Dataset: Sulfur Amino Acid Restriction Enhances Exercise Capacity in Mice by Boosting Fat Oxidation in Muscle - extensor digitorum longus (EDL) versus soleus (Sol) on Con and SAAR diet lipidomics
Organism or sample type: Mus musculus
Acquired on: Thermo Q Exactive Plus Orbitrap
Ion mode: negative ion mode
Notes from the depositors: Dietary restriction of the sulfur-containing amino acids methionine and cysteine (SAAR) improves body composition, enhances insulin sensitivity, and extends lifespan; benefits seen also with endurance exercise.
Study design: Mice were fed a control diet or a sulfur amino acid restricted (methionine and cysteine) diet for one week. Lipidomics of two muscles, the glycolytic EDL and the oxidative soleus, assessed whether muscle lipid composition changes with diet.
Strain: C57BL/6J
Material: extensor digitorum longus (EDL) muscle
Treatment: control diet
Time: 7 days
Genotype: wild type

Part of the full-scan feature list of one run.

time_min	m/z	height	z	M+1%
10.42	963.584	1.1e5	1	72
10.42	551.338	1.0e5	-	-
10.42	368.316	8.8e4	-	-
10.44	461.348	2.8e5	1	23
10.44	975.548	2.5e5	1	58
10.44	349.158	2.4e5	1	20
10.44	979.845	1.2e5	1	75
10.44	872.566	1.0e5	-	-
10.46	361.236	5.4e5	1	25
10.46	433.332	9.6e4	-	-
10.46	259.816	8.7e4	-	-
10.49	854.520	5.4e5	1	47
10.49	482.068	2.3e5	1	27
10.49	776.620	1.2e5	1	48
10.49	773.642	1.1e5	1	49
10.51	732.295	3.4e5	1	26
10.51	295.264	3.2e5	1	22
10.51	339.233	1.2e5	-	-
10.53	661.470	3.6e5	1	50
10.53	467.411	2.9e5	1	35
10.53	581.479	2.4e5	1	47
10.53	201.802	8.5e4	-	-
10.56	437.400	8.4e5	1	30
10.56	315.233	6.8e5	1	23
10.56	427.234	6.6e5	1	22
10.58	763.466	4.7e5	1	56
10.58	861.502	3.3e5	1	54
10.58	551.468	2.3e5	1	36
10.58	767.688	2.0e5	1	51
10.58	770.663	2.0e5	1	47
10.58	471.260	1.0e5	-	-
10.60	755.475	6.0e5	1	47
10.60	341.270	6.0e5	1	26
10.60	220.147	4.1e5	-	-
10.60	669.459	2.6e5	1	50
10.60	415.322	1.0e5	-	-
10.60	869.468	8.6e4	-	-
10.63	791.451	6.4e5	1	48
10.63	818.469	3.9e5	1	54
10.63	670.409	1.2e5	-	-
10.63	383.354	1.0e5	-	-
10.65	750.305	5.8e5	1	34
10.65	523.473	2.5e5	1	44
10.65	887.619	1.8e5	1	60
10.65	665.501	1.1e5	1	61
10.68	753.280	3.1e5	1	30
10.68	553.484	2.1e5	1	44
10.68	949.605	1.8e5	1	68
10.68	341.248	1.3e5	-	-
10.68	586.469	1.1e5	-	-
10.68	425.364	9.2e4	-	-
10.70	699.190	5.1e5	1	45
10.70	388.211	2.3e5	1	30
10.70	766.614	1.7e5	-	-
10.70	483.315	1.5e5	-	-
10.70	994.522	1.1e5	1	71
10.70	643.438	9.6e4	-	-
10.72	467.239	5.0e5	1	29
10.72	399.221	4.5e5	1	24
10.72	519.312	3.7e5	1	39
10.72	607.474	3.7e5	1	46
10.72	549.242	1.7e5	-	-
10.72	999.560	1.6e5	-	-
10.72	532.213	1.5e5	-	-
10.72	587.504	1.1e5	-	-
10.72	367.285	1.1e5	-	-
10.72	470.086	9.7e4	-	-
10.72	543.333	9.6e4	-	-
10.72	481.113	9.2e4	-	-
10.72	381.245	8.5e4	-	-
10.75	361.192	3.7e5	1	26
10.75	711.459	2.7e5	1	51
10.75	441.267	2.6e5	-	-
10.75	416.317	1.5e5	-	-
10.75	737.285	1.4e5	-	-
10.75	580.116	1.3e5	-	-
10.75	475.234	1.1e5	-	-
10.75	371.220	1.1e5	-	-
10.75	687.413	9.6e4	-	-
10.77	661.542	4.3e5	1	41
10.77	415.216	1.6e5	-	-
10.77	443.194	1.5e5	-	-
10.77	307.264	1.5e5	-	-
10.77	365.268	1.3e5	-	-
10.77	468.088	1.2e5	-	-
10.77	211.098	8.4e4	-	-
10.79	464.074	3.0e5	-	-
10.79	466.071	2.9e5	-	-
10.79	325.275	2.8e5	-	-
10.79	439.379	1.5e5	-	-
10.79	637.470	1.4e5	1	64
10.79	626.271	1.4e5	-	-
10.79	257.103	1.1e5	-	-
10.79	273.098	8.9e4	-	-
10.82	983.876	4.5e5	1	63
10.82	732.294	3.6e5	-	-
10.82	859.677	2.1e5	-	-
10.82	745.461	1.9e5	-	-
10.82	555.322	1.6e5	-	-
10.84	613.541	7.3e5	1	43
10.84	663.459	5.5e5	1	49
10.84	254.841	2.7e5	-	-
10.84	440.155	2.7e5	-	-
10.84	726.260	2.6e5	-	-
10.84	429.112	2.0e5	-	-
10.84	485.312	1.9e5	-	-
10.84	930.527	1.7e5	1	60
10.84	323.221	8.5e4	-	-
10.86	221.889	5.4e5	-	-
10.86	893.680	4.4e5	1	72
10.86	734.310	4.4e5	1	46
10.86	501.242	4.3e5	1	24
10.86	353.210	3.9e5	-	-
10.86	388.285	3.7e5	-	-
10.86	422.230	3.6e5	-	-
10.86	473.282	3.3e5	-	-
10.86	436.205	3.0e5	-	-
10.86	472.298	2.7e5	-	-
10.86	751.576	2.2e5	-	-
10.86	671.416	1.8e5	-	-
10.86	409.311	1.2e5	-	-
10.86	710.265	1.0e5	-	-
10.86	681.531	1.0e5	-	-
10.86	779.464	1.0e5	-	-
10.86	667.552	1.0e5	-	-
10.86	337.036	9.5e4	-	-
10.88	433.113	6.9e5	-	-
10.88	355.158	6.6e5	-	-
10.88	685.396	5.4e5	1	53
10.88	811.676	4.4e5	1	55
10.88	255.623	4.1e5	-	-
10.88	427.114	3.6e5	-	-
10.88	432.114	3.4e5	-	-
10.88	221.155	3.2e5	-	-
10.88	946.524	3.0e5	-	-
10.88	960.556	2.3e5	1	81
10.88	627.413	2.1e5	-	-
10.88	659.550	2.1e5	-	-
10.88	516.312	1.9e5	-	-
10.88	257.139	1.2e5	-	-
10.88	341.196	1.1e5	-	-
10.88	818.499	1.1e5	-	-
10.88	255.885	1.1e5	-	-
10.88	309.101	1.0e5	-	-
10.88	708.250	9.7e4	-	-
10.88	548.016	8.9e4	-	-
10.91	697.461	7.0e5	1	38
10.91	741.664	6.3e5	-	-
10.91	850.579	6.2e5	1	41
10.91	718.613	5.5e5	-	-
10.91	762.633	5.4e5	-	-
10.91	219.891	4.9e5	-	-
10.91	699.602	4.6e5	1	45
10.91	430.113	4.4e5	-	-
10.91	431.112	4.3e5	-	-
10.91	236.105	4.1e5	-	-
10.91	313.192	4.1e5	-	-
10.91	414.079	3.6e5	-	-
10.91	309.174	3.6e5	-	-
10.91	757.611	3.6e5	-	-
10.91	991.579	3.0e5	-	-
10.91	631.423	2.9e5	-	-
10.91	351.221	2.8e5	-	-
10.91	965.760	2.8e5	-	-
10.91	481.426	2.8e5	-	-
10.91	395.194	2.6e5	-	-
10.91	221.852	2.3e5	-	-
10.91	315.254	2.2e5	-	-
10.91	435.115	2.1e5	-	-
10.91	975.684	2.0e5	-	-
10.91	355.322	1.9e5	-	-
10.91	273.134	1.8e5	-	-
10.91	664.965	1.8e5	-	-
10.91	565.484	1.1e5	-	-
10.91	758.946	9.3e4	-	-
10.93	451.416	6.0e5	1	32
10.93	978.568	2.4e5	-	-
10.93	223.885	2.2e5	-	-
10.93	484.213	2.2e5	-	-
10.93	928.512	1.8e5	-	-
10.93	673.469	1.6e5	-	-
10.93	453.169	1.0e5	-	-
10.93	411.348	9.7e4	-	-
10.93	243.160	8.9e4	-	-
10.95	521.458	2.4e5	-	-
10.95	294.179	2.1e5	-	-
10.95	573.489	1.4e5	-	-
10.95	537.452	1.4e5	-	-
10.95	431.194	1.3e5	-	-
10.95	435.314	1.2e5	-	-
10.95	315.189	1.2e5	-	-
10.95	257.103	8.5e4	-	-
10.98	981.549	2.2e5	1	70
10.98	814.602	1.7e5	-	-
10.98	340.212	1.7e5	-	-
10.98	477.197	1.3e5	-	-
10.98	357.192	1.2e5	-	-
10.98	389.306	9.4e4	-	-
10.98	241.181	9.4e4	-	-
10.98	862.593	9.2e4	-	-
